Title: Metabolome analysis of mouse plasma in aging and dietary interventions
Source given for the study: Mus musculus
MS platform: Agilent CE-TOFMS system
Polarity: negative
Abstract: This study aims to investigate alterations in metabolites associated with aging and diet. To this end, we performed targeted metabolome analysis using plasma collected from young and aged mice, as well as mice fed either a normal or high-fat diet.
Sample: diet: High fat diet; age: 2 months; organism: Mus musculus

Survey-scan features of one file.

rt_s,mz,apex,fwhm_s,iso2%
1331,92.514,2.0e3,6,-
1331,94.996,1.4e3,10,-
1331,89.024,1.4e3,22,-
1332,92.224,4.1e3,5,-
1332,121.406,1.9e3,8,-
1332,124.035,1.8e3,14,-
1332,92.610,1.7e3,5,-
1332,94.991,1.6e3,6,-
1332,72.994,1.3e3,25,-
1332,119.847,8.0e3,7,-
1333,92.190,5.3e3,10,-
1333,61.094,3.1e3,4,-
1334,58.900,4.1e3,5,-
1334,59.954,7.6e3,5,-
1334,92.162,6.1e3,11,-
1334,121.752,1.5e3,5,-
1335,120.222,6.1e3,7,-
1335,61.518,1.7e3,10,-
1335,682.022,1.7e3,52,-
1335,121.650,1.6e3,4,-
1335,66.005,1.4e3,9,-
1336,120.248,5.5e3,9,-
1336,121.310,2.0e3,4,-
1336,194.988,2.2e3,9,-
1336,118.933,1.8e3,7,-
1336,61.668,1.6e3,5,-
1336,121.675,1.6e3,6,-
1338,60.360,4.9e3,5,-
1338,120.747,2.9e3,7,-
1338,120.459,4.1e3,6,-
1338,118.894,1.6e3,6,-
1338,92.716,1.4e3,4,-
1339,60.808,2.9e3,14,-
1339,121.239,2.2e3,5,-
1339,121.393,1.9e3,6,-
1340,58.878,4.0e3,4,-
1340,60.881,2.7e3,15,-
1340,122.046,2.5e3,11,-
1340,682.025,1.6e3,43,-
1341,60.148,7.1e3,5,-
1341,60.636,3.4e3,5,-
1342,59.886,8.3e3,5,-
1342,61.162,2.4e3,7,-
1342,77.022,2.3e3,7,-
1342,61.094,3.4e3,5,-
1343,61.203,2.5e3,5,-
1343,106.021,2.0e3,27,-
1343,118.059,1.9e3,5,-
1343,123.989,1.7e3,11,-
1343,61.787,1.4e3,5,-
1344,120.408,4.3e3,9,-
1344,58.918,4.2e3,4,-
1344,60.220,6.1e3,5,-
1344,120.754,2.9e3,6,-
1344,118.084,1.8e3,3,-
1344,118.806,1.6e3,4,-
1345,72.996,1.4e3,17,-
1346,60.513,4.2e3,7,-
1346,60.790,2.9e3,5,-
1346,118.628,1.8e3,5,-
1346,58.611,3.5e3,5,-
1346,121.316,2.1e3,6,-
1347,61.952,1.4e3,5,-
1348,60.410,4.4e3,7,-
1348,94.991,1.6e3,11,-
1348,61.902,1.4e3,11,-
1350,60.464,4.2e3,5,-
1350,91.037,1.6e3,6,-
1351,120.811,2.8e3,5,-
1351,92.671,1.6e3,5,-
1352,120.382,4.4e3,5,-
1352,61.527,1.7e3,9,-
1352,120.172,7.0e3,5,-
1352,123.993,1.9e3,7,-
1352,61.701,1.6e3,5,-
1352,61.801,1.4e3,7,-
1353,60.166,7.0e3,25,-
1353,60.184,6.9e3,19,-
1353,58.793,4.2e3,9,-
1353,121.432,1.9e3,6,-
1353,118.590,1.7e3,5,-
1354,59.931,7.9e3,5,-
1354,58.941,4.7e3,5,-
1355,120.472,4.1e3,5,-
1355,61.563,1.7e3,11,-
1355,344.977,1.4e3,69,-
1356,118.704,1.7e3,6,-
1356,123.989,1.7e3,7,-
1356,58.918,3.8e3,5,-
1356,194.988,2.3e3,6,-
1357,59.895,8.1e3,7,-
1357,121.701,1.5e3,4,-
1357,682.021,1.4e3,6,-
1358,60.509,3.9e3,5,-
1358,121.252,2.1e3,5,-
1358,118.983,1.7e3,10,-
1359,92.157,5.9e3,4,-
1359,62.024,2.4e3,9,-
1359,94.991,1.6e3,16,-
1360,61.952,1.4e3,4,-
